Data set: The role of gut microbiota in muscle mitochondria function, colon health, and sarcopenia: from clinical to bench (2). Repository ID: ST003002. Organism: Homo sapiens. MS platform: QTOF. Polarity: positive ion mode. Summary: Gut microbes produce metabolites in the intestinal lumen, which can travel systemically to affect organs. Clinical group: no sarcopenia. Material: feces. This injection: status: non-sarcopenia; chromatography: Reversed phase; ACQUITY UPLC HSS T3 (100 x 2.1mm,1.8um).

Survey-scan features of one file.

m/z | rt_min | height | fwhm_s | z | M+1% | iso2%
512.479 | 8.78 | 4.5e2 | 4 | - | - | -
501.354 | 8.80 | 7.7e2 | 16 | 1 | 35 | -
287.236 | 8.80 | 5.1e2 | 9 | - | - | -
459.383 | 8.80 | 4.5e2 | 3 | - | - | -
600.414 | 8.80 | 3.2e2 | 7 | - | - | -
81.070 | 8.82 | 7.6e2 | 8 | - | - | -
233.154 | 8.83 | 8.9e2 | 5 | - | - | -
247.169 | 8.83 | 6.4e2 | 7 | - | - | -
366.300 | 8.83 | 5.7e2 | 6 | - | - | -
107.086 | 8.83 | 5.4e2 | 7 | - | - | -
175.148 | 8.83 | 4.2e2 | 2 | - | - | -
163.148 | 8.83 | 4.1e2 | 5 | - | - | -
209.154 | 8.83 | 3.6e2 | 6 | - | - | -
119.085 | 8.84 | 7.8e2 | 6 | - | - | -
229.196 | 8.84 | 6.8e2 | 7 | - | - | -
133.102 | 8.84 | 5.8e2 | 4 | - | - | -
149.133 | 8.84 | 5.7e2 | 9 | - | - | -
215.143 | 8.84 | 5.5e2 | 5 | - | - | -
77.039 | 8.84 | 4.3e2 | 6 | - | - | -
123.117 | 8.84 | 4.3e2 | 7 | - | - | -
135.117 | 8.84 | 3.8e2 | 7 | - | - | -
79.055 | 8.84 | 3.5e2 | 6 | - | - | -
207.138 | 8.84 | 2.8e2 | 2 | - | - | -
105.070 | 8.85 | 7.2e2 | 7 | - | - | -
95.086 | 8.85 | 6.3e2 | 9 | - | - | -
221.154 | 8.85 | 4.7e2 | 6 | - | - | -
91.055 | 8.86 | 4.9e2 | 7 | - | - | -
193.122 | 8.86 | 5.5e2 | 6 | - | - | -
412.342 | 8.86 | 4.3e2 | 10 | - | - | -
80.948 | 8.86 | 3.6e2 | 10 | - | - | -
486.167 | 8.88 | 4.0e2 | 2 | - | - | -
344.108 | 8.89 | 9.1e2 | 3 | - | - | -
432.160 | 8.89 | 6.5e2 | 3 | - | - | -
522.354 | 8.89 | 6.4e2 | 4 | - | - | -
341.206 | 8.89 | 5.2e2 | 4 | - | - | -
470.384 | 8.90 | 7.8e2 | 7 | - | - | -
109.101 | 8.90 | 4.4e2 | 8 | - | - | -
358.331 | 8.91 | 5.8e2 | 3 | - | - | -
147.117 | 8.91 | 4.6e2 | 8 | - | - | -
661.405 | 8.91 | 3.6e2 | 2 | - | - | -
443.388 | 8.91 | 9.3e2 | 4 | - | - | -
407.367 | 8.91 | 7.3e2 | 3 | 1 | 43 | -
93.070 | 8.91 | 5.3e2 | 9 | - | - | -
217.195 | 8.91 | 4.7e2 | 2 | - | - | -
380.314 | 8.91 | 3.8e2 | 2 | - | - | -
203.179 | 8.91 | 3.5e2 | 2 | - | - | -
499.375 | 8.93 | 6.1e2 | 4 | - | - | -
457.331 | 8.93 | 3.6e2 | 3 | - | - | -
515.334 | 8.94 | 6.3e2 | 2 | - | - | -
494.383 | 8.94 | 4.2e2 | 4 | - | - | -
333.203 | 8.95 | 4.2e2 | 7 | - | - | -
281.247 | 8.97 | 6.1e2 | 12 | - | - | -
321.241 | 8.97 | 5.9e2 | 9 | - | - | -
502.289 | 8.98 | 8.9e2 | 4 | - | - | -
80.948 | 8.98 | 2.7e2 | 7 | - | - | -
389.266 | 9.01 | 5.1e2 | 10 | - | - | -
409.235 | 9.01 | 4.4e2 | 8 | - | - | -
367.284 | 9.02 | 8.0e2 | 9 | - | - | -
501.390 | 9.02 | 4.5e2 | 3 | - | - | -
443.388 | 9.02 | 4.0e2 | 2 | - | - | -
158.964 | 9.02 | 3.4e2 | 10 | - | - | -
351.214 | 9.02 | 2.5e2 | 5 | - | - | -
317.208 | 9.03 | 4.8e2 | 3 | - | - | -
529.889 | 9.04 | 4.4e2 | 46 | - | - | -
345.170 | 9.05 | 7.2e2 | 2 | - | - | -
452.321 | 9.05 | 5.2e2 | 22 | - | - | -
414.357 | 9.05 | 3.6e2 | 8 | - | - | -
441.335 | 9.05 | 2.5e2 | 3 | - | - | -
371.279 | 9.07 | 7.1e2 | 10 | - | - | -
388.305 | 9.07 | 5.2e2 | 4 | - | - | -
560.310 | 9.07 | 3.5e2 | 2 | - | - | -
293.210 | 9.08 | 4.5e2 | 23 | - | - | -
104.108 | 9.08 | 3.7e2 | 3 | - | - | -
618.426 | 9.09 | 6.6e2 | 2 | - | - | -
130.108 | 9.10 | 7.2e2 | 46 | - | - | -
383.196 | 9.10 | 3.7e2 | 3 | - | - | -
683.454 | 9.11 | 8.3e2 | 3 | - | - | -
705.436 | 9.11 | 4.0e2 | 2 | - | - | -
667.477 | 9.11 | 2.7e2 | 2 | - | - | -
361.205 | 9.11 | 1.1e3 | 4 | - | - | -
345.239 | 9.11 | 8.4e2 | 4 | - | - | -
689.471 | 9.11 | 8.3e2 | 4 | 1 | 43 | -
379.177 | 9.11 | 4.4e2 | 3 | - | - | -
335.219 | 9.11 | 3.4e2 | 4 | - | - | -
443.208 | 9.11 | 3.1e2 | 2 | - | - | -
457.277 | 9.12 | 4.2e2 | 18 | - | - | -
317.208 | 9.14 | 5.8e2 | 4 | - | - | -
95.086 | 9.15 | 3.7e2 | 9 | - | - | -
499.374 | 9.16 | 4.6e2 | 4 | - | - | -
142.976 | 9.17 | 3.9e2 | 18 | - | - | -
157.018 | 9.17 | 3.4e2 | 20 | - | - | -
207.159 | 9.17 | 3.0e2 | 3 | - | - | -
262.981 | 9.18 | 3.5e2 | 5 | - | - | -
256.964 | 9.19 | 3.0e2 | 2 | - | - | -
356.315 | 9.20 | 3.9e2 | 2 | - | - | -
526.430 | 9.20 | 2.5e2 | 12 | - | - | -
329.246 | 9.21 | 5.7e2 | 3 | - | - | -
358.368 | 9.21 | 5.1e2 | 9 | - | - | -
405.231 | 9.21 | 4.3e2 | 3 | - | - | -
351.250 | 9.22 | 5.9e2 | 6 | - | - | -
165.091 | 9.26 | 6.0e2 | 7 | - | - | -
441.372 | 9.26 | 3.9e2 | 5 | - | - | -
414.358 | 9.26 | 4.0e2 | 5 | - | - | -
335.219 | 9.26 | 3.8e2 | 14 | - | - | -
401.345 | 9.26 | 3.4e2 | 4 | - | - | -
485.323 | 9.27 | 5.6e2 | 13 | - | - | -
570.915 | 9.28 | 3.6e2 | 6 | - | - | -
333.203 | 9.28 | 3.6e2 | 18 | - | - | -
330.336 | 9.29 | 3.1e2 | 6 | - | - | -
186.119 | 9.29 | 2.9e2 | 14 | - | - | -
452.372 | 9.30 | 5.4e2 | 9 | - | - | -
322.273 | 9.30 | 4.6e2 | 2 | - | - | -
229.141 | 9.31 | 3.9e2 | 30 | - | - | -
207.159 | 9.31 | 3.3e2 | 16 | - | - | -
529.889 | 9.32 | 5.1e2 | 36 | - | - | -
80.948 | 9.32 | 4.3e2 | 36 | - | - | -
317.209 | 9.34 | 8.2e2 | 3 | - | - | -
470.384 | 9.35 | 1.1e3 | 6 | - | - | -
277.216 | 9.35 | 5.3e2 | 4 | - | - | -
532.336 | 9.36 | 7.2e2 | 5 | - | - | -
395.277 | 9.36 | 2.8e2 | 4 | - | - | -
228.129 | 9.36 | 5.4e2 | 23 | - | - | -
158.964 | 9.36 | 3.3e2 | 17 | - | - | -
445.331 | 9.38 | 4.9e2 | 26 | - | - | -
343.224 | 9.38 | 3.5e2 | 4 | - | - | -
205.143 | 9.39 | 8.5e2 | 23 | - | - | -
107.967 | 9.39 | 6.9e2 | 36 | - | - | -
293.210 | 9.39 | 3.0e2 | 2 | - | - | -
497.323 | 9.40 | 1.1e3 | 3 | - | - | -
163.133 | 9.40 | 6.0e2 | 13 | - | - | -
618.426 | 9.40 | 5.9e2 | 3 | - | - | -
262.981 | 9.40 | 4.6e2 | 11 | - | - | -
104.993 | 9.45 | 9.7e2 | 23 | - | - | -
317.247 | 9.45 | 7.8e2 | 4 | - | - | -
391.224 | 9.45 | 5.6e2 | 3 | - | - | -
314.268 | 9.45 | 4.5e2 | 33 | - | - | -
411.320 | 9.45 | 3.5e2 | 3 | - | - | -
526.430 | 9.45 | 2.7e2 | 6 | - | - | -
223.169 | 9.47 | 9.3e2 | 5 | - | - | -
89.060 | 9.47 | 2.8e2 | 5 | - | - | -
281.247 | 9.49 | 4.3e2 | 11 | - | - | -
407.247 | 9.49 | 3.8e2 | 3 | - | - | -
149.133 | 9.50 | 7.7e2 | 4 | - | - | -
373.295 | 9.50 | 5.1e2 | 3 | - | - | -
331.262 | 9.50 | 3.5e2 | 4 | - | - | -
461.361 | 9.50 | 3.4e2 | 7 | - | - | -
81.070 | 9.50 | 6.9e2 | 5 | - | - | -
109.101 | 9.50 | 5.5e2 | 3 | - | - | -
273.258 | 9.50 | 5.0e2 | 3 | - | - | -
95.086 | 9.50 | 4.4e2 | 6 | - | - | -
163.148 | 9.51 | 7.7e2 | 4 | - | - | -
127.112 | 9.51 | 4.5e2 | 3 | - | - | -
452.321 | 9.52 | 2.6e2 | 2 | - | - | -
419.278 | 9.53 | 2.5e2 | 3 | - | - | -
279.158 | 9.55 | 7.1e2 | 5 | - | - | -
301.141 | 9.56 | 8.9e2 | 5 | - | - | -
157.974 | 9.56 | 2.5e2 | 4 | - | - | -
441.335 | 9.57 | 5.8e2 | 8 | - | - | -
496.400 | 9.57 | 3.9e2 | 9 | - | - | -
526.431 | 9.57 | 3.0e2 | 3 | - | - | -
413.304 | 9.58 | 1.1e3 | 4 | - | - | -
149.023 | 9.58 | 1.0e3 | 5 | - | - | -
271.206 | 9.58 | 7.4e2 | 4 | - | - | -
441.261 | 9.59 | 3.4e2 | 11 | - | - | -
499.339 | 9.60 | 3.3e2 | 10 | - | - | -
417.298 | 9.60 | 2.9e2 | 3 | - | - | -
499.375 | 9.62 | 9.2e2 | 3 | - | - | -
390.321 | 9.62 | 5.5e2 | 3 | - | - | -
228.129 | 9.62 | 5.2e2 | 11 | - | - | -
335.218 | 9.62 | 2.9e2 | 4 | - | - | -
295.164 | 9.63 | 7.2e2 | 3 | - | - | -
94.041 | 9.63 | 3.7e2 | 60 | - | - | -
229.141 | 9.64 | 3.2e2 | 5 | - | - | -
298.246 | 9.64 | 3.2e2 | 4 | - | - | -
337.236 | 9.64 | 3.0e2 | 5 | - | - | -
373.295 | 9.65 | 6.7e2 | 4 | - | - | -
158.964 | 9.65 | 4.0e2 | 13 | - | - | -
281.247 | 9.65 | 3.3e2 | 3 | - | - | -
457.367 | 9.66 | 5.0e2 | 4 | - | - | -
295.227 | 9.66 | 3.3e2 | 7 | - | - | -
207.159 | 9.66 | 3.3e2 | 3 | - | - | -
482.405 | 9.66 | 2.6e2 | 2 | - | - | -
459.346 | 9.70 | 3.9e2 | 13 | - | - | -
611.183 | 9.71 | 2.6e2 | 3 | - | - | -
481.365 | 9.72 | 5.7e2 | 2 | - | - | -
441.335 | 9.72 | 2.9e2 | 4 | - | - | -
531.365 | 9.73 | 3.2e2 | 3 | - | - | -
497.359 | 9.73 | 2.9e2 | 6 | - | - | -
529.349 | 9.73 | 2.6e2 | 3 | - | - | -
544.336 | 9.74 | 4.3e2 | 2 | - | - | -
505.349 | 9.74 | 4.2e2 | 6 | - | - | -
499.339 | 9.74 | 2.8e2 | 3 | - | - | -
456.275 | 9.75 | 1.1e3 | 3 | 1 | 34 | -
775.583 | 9.75 | 9.8e2 | 2 | 1 | 50 | -
521.194 | 9.75 | 6.8e2 | 3 | - | - | -
524.369 | 9.75 | 5.5e2 | 2 | - | - | -
532.336 | 9.75 | 5.2e2 | 3 | - | - | -
697.535 | 9.75 | 4.5e2 | 4 | - | - | -
560.368 | 9.75 | 4.0e2 | 3 | - | - | -
593.344 | 9.75 | 3.6e2 | 2 | - | - | -
